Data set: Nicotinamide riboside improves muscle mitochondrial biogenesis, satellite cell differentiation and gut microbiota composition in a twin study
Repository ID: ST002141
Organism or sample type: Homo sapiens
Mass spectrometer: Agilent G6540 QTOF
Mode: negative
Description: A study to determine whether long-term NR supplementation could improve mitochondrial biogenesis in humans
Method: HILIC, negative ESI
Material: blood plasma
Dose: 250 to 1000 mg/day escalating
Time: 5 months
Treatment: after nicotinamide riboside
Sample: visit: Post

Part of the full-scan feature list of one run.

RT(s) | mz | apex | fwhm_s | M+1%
678 | 941.003 | 7.9e2 | 18 | -
678 | 462.995 | 1.2e3 | 38 | -
678 | 212.996 | 1.1e3 | 13 | -
678 | 809.011 | 1.1e3 | 16 | -
678 | 851.005 | 8.8e2 | 56 | -
678 | 865.010 | 8.8e2 | 32 | -
679 | 618.995 | 1.1e3 | 9 | -
679 | 675.000 | 1.1e3 | 9 | -
679 | 744.997 | 1.1e3 | 43 | -
679 | 659.000 | 1.1e3 | 43 | -
679 | 634.996 | 1.1e3 | 4 | -
679 | 767.004 | 9.2e2 | 9 | -
679 | 334.986 | 8.5e2 | 4 | -
679 | 310.991 | 7.9e2 | 4 | -
679 | 653.003 | 1.1e3 | 17 | -
679 | 484.998 | 1.1e3 | 13 | -
679 | 492.997 | 1.1e3 | 34 | -
679 | 1081.012 | 8.3e2 | 17 | -
679 | 937.009 | 8.0e2 | 14 | -
680 | 731.003 | 1.2e3 | 65 | -
680 | 510.996 | 1.2e3 | 22 | -
680 | 354.996 | 1.1e3 | 14 | -
680 | 795.002 | 1.0e3 | 34 | -
680 | 262.993 | 9.7e2 | 26 | -
680 | 951.016 | 8.6e2 | 6 | -
681 | 367.000 | 9.2e2 | 5 | -
681 | 758.994 | 8.6e2 | 4 | -
681 | 808.997 | 8.5e2 | 5 | -
681 | 707.013 | 8.2e2 | 5 | -
681 | 578.999 | 1.2e3 | 35 | 41
681 | 418.995 | 1.2e3 | 7 | -
681 | 663.002 | 1.1e3 | 18 | -
681 | 558.993 | 1.1e3 | 6 | -
681 | 585.001 | 9.8e2 | 3 | -
681 | 825.007 | 9.2e2 | 26 | -
681 | 783.005 | 9.1e2 | 43 | -
681 | 724.996 | 8.7e2 | 9 | -
681 | 822.997 | 8.0e2 | 6 | -
682 | 426.994 | 1.2e3 | 18 | -
682 | 691.001 | 1.1e3 | 29 | -
682 | 442.999 | 1.1e3 | 4 | -
682 | 320.992 | 9.6e2 | 7 | -
682 | 811.009 | 8.9e2 | 15 | -
682 | 855.005 | 8.2e2 | 42 | -
682 | 701.000 | 1.2e3 | 10 | -
682 | 316.997 | 1.1e3 | 9 | -
682 | 721.000 | 1.0e3 | 75 | -
682 | 831.002 | 1.0e3 | 50 | -
682 | 747.002 | 9.9e2 | 39 | -
682 | 370.989 | 9.7e2 | 6 | -
682 | 935.011 | 9.0e2 | 18 | -
682 | 238.995 | 8.2e2 | 23 | -
682 | 917.009 | 8.0e2 | 13 | -
682 | 975.003 | 7.8e2 | 43 | -
683 | 704.989 | 1.2e3 | 6 | -
683 | 460.993 | 1.2e3 | 17 | -
683 | 580.993 | 1.0e3 | 5 | -
683 | 561.005 | 1.0e3 | 10 | -
684 | 515.001 | 1.2e3 | 6 | -
684 | 338.995 | 1.2e3 | 32 | -
684 | 741.000 | 1.1e3 | 32 | -
684 | 737.001 | 1.0e3 | 87 | -
684 | 365.003 | 1.0e3 | 8 | -
684 | 259.002 | 1.0e3 | 2 | -
684 | 848.994 | 9.6e2 | 10 | -
684 | 875.004 | 8.3e2 | 29 | -
684 | 923.010 | 8.1e2 | 43 | -
684 | 246.983 | 7.8e2 | 12 | -
684 | 310.997 | 7.7e2 | 10 | -
684 | 318.990 | 1.2e3 | 2 | -
684 | 584.990 | 1.1e3 | 4 | -
684 | 859.008 | 1.1e3 | 38 | -
684 | 542.990 | 9.5e2 | 6 | -
684 | 176.998 | 9.1e2 | 19 | -
685 | 356.996 | 1.2e3 | 3 | -
685 | 627.000 | 1.2e3 | 12 | -
685 | 594.994 | 1.2e3 | 24 | -
685 | 474.996 | 1.1e3 | 15 | -
685 | 707.003 | 1.1e3 | 70 | -
685 | 320.998 | 8.8e2 | 6 | -
685 | 959.009 | 8.5e2 | 35 | -
685 | 873.009 | 8.4e2 | 31 | -
685 | 911.000 | 8.1e2 | 6 | -
685 | 518.996 | 1.2e3 | 44 | -
685 | 635.001 | 1.0e3 | 21 | -
685 | 715.004 | 1.0e3 | 35 | -
685 | 256.991 | 9.9e2 | 8 | -
685 | 119.036 | 9.9e2 | 46 | -
685 | 282.999 | 8.1e2 | 9 | -
686 | 628.999 | 1.1e3 | 18 | -
686 | 797.006 | 8.7e2 | 30 | -
686 | 328.990 | 8.6e2 | 9 | -
687 | 510.997 | 1.2e3 | 19 | -
687 | 620.999 | 1.1e3 | 62 | -
687 | 683.003 | 1.1e3 | 43 | -
687 | 787.004 | 1.1e3 | 58 | -
687 | 637.003 | 1.1e3 | 13 | -
687 | 592.996 | 1.0e3 | 15 | -
687 | 843.008 | 1.0e3 | 34 | -
687 | 280.983 | 9.6e2 | 7 | -
687 | 281.002 | 8.0e2 | 7 | -
687 | 699.002 | 1.2e3 | 42 | -
687 | 665.003 | 1.1e3 | 22 | -
687 | 418.989 | 1.1e3 | 9 | -
687 | 587.001 | 1.1e3 | 18 | -
687 | 847.004 | 1.0e3 | 37 | -
687 | 527.000 | 1.0e3 | 12 | -
687 | 612.993 | 1.0e3 | 7 | -
687 | 378.997 | 1.0e3 | 10 | -
688 | 364.994 | 1.2e3 | 24 | -
688 | 478.993 | 1.1e3 | 26 | -
688 | 228.994 | 1.0e3 | 8 | -
688 | 841.004 | 9.4e2 | 23 | -
688 | 813.001 | 9.3e2 | 11 | -
688 | 893.016 | 8.8e2 | 4 | -
688 | 945.001 | 8.3e2 | 16 | -
689 | 388.995 | 1.2e3 | 56 | -
689 | 304.997 | 1.2e3 | 17 | -
689 | 546.995 | 1.2e3 | 4 | -
689 | 771.002 | 1.0e3 | 43 | -
689 | 830.993 | 1.0e3 | 4 | -
689 | 715.002 | 9.7e2 | 17 | -
689 | 815.005 | 9.4e2 | 53 | -
689 | 759.004 | 8.7e2 | 9 | -
689 | 292.988 | 1.1e3 | 39 | -
689 | 632.992 | 1.0e3 | 2 | -
689 | 999.012 | 8.5e2 | 40 | -
689 | 854.998 | 7.9e2 | 7 | -
689 | 801.008 | 7.8e2 | 12 | -
690 | 576.999 | 1.1e3 | 37 | -
690 | 428.993 | 9.6e2 | 13 | -
690 | 821.009 | 8.9e2 | 10 | -
690 | 773.006 | 8.4e2 | 20 | -
690 | 733.017 | 8.4e2 | 8 | -
690 | 682.996 | 8.3e2 | 7 | -
690 | 602.994 | 1.1e3 | 8 | -
690 | 322.990 | 1.1e3 | 6 | -
690 | 118.993 | 1.1e3 | 17 | -
690 | 282.999 | 9.7e2 | 9 | -
690 | 755.003 | 9.7e2 | 64 | -
690 | 796.996 | 9.6e2 | 4 | -
690 | 893.007 | 8.2e2 | 57 | -
691 | 697.001 | 1.2e3 | 36 | -
691 | 761.002 | 1.2e3 | 20 | -
691 | 521.002 | 1.1e3 | 4 | -
691 | 558.999 | 1.1e3 | 15 | -
691 | 742.998 | 1.1e3 | 6 | -
691 | 386.997 | 9.8e2 | 2 | -
691 | 869.008 | 9.6e2 | 92 | -
691 | 352.990 | 9.3e2 | 9 | -
691 | 667.006 | 9.0e2 | 4 | -
691 | 266.991 | 8.1e2 | 8 | -
692 | 549.003 | 1.2e3 | 7 | -
692 | 272.997 | 8.2e2 | 18 | -
692 | 751.005 | 1.0e3 | 10 | -
692 | 767.002 | 9.7e2 | 24 | -
692 | 714.993 | 9.0e2 | 5 | -
693 | 342.987 | 1.2e3 | 5 | -
693 | 302.987 | 1.2e3 | 16 | -
693 | 436.996 | 1.2e3 | 11 | -
693 | 259.001 | 1.0e3 | 7 | -
693 | 839.001 | 8.4e2 | 10 | -
693 | 168.990 | 8.0e2 | 26 | -
693 | 861.007 | 9.1e2 | 17 | -
693 | 829.013 | 9.0e2 | 7 | -
693 | 803.012 | 8.2e2 | 7 | -
693 | 865.001 | 7.8e2 | 21 | -
693 | 310.996 | 7.8e2 | 13 | -
694 | 590.997 | 1.2e3 | 46 | -
694 | 574.998 | 1.1e3 | 30 | -
694 | 402.996 | 1.1e3 | 11 | -
694 | 719.004 | 1.1e3 | 20 | -
694 | 614.995 | 1.1e3 | 7 | -
694 | 284.994 | 9.9e2 | 12 | -
694 | 713.007 | 9.4e2 | 6 | -
694 | 286.984 | 8.7e2 | 9 | -
694 | 905.009 | 8.3e2 | 4 | -
695 | 528.992 | 1.2e3 | 4 | -
695 | 240.991 | 1.1e3 | 51 | -
695 | 837.008 | 9.0e2 | 33 | -
695 | 629.007 | 8.5e2 | 7 | -
695 | 948.999 | 7.9e2 | 20 | -
695 | 989.009 | 7.8e2 | 51 | -
695 | 641.000 | 1.2e3 | 54 | -
695 | 247.001 | 1.1e3 | 4 | -
695 | 793.004 | 1.1e3 | 23 | -
695 | 782.998 | 9.8e2 | 7 | -
695 | 907.007 | 9.8e2 | 55 | -
695 | 789.003 | 9.0e2 | 28 | -
695 | 254.990 | 8.2e2 | 12 | -
696 | 262.994 | 1.2e3 | 13 | -
696 | 342.992 | 1.2e3 | 7 | -
696 | 657.001 | 1.1e3 | 11 | -
696 | 579.006 | 1.0e3 | 4 | -
696 | 701.006 | 1.0e3 | 13 | -
696 | 955.008 | 8.4e2 | 29 | -
696 | 1029.017 | 8.4e2 | 14 | -
696 | 256.986 | 1.2e3 | 13 | -
696 | 643.001 | 1.1e3 | 25 | -
696 | 689.001 | 9.0e2 | 6 | -
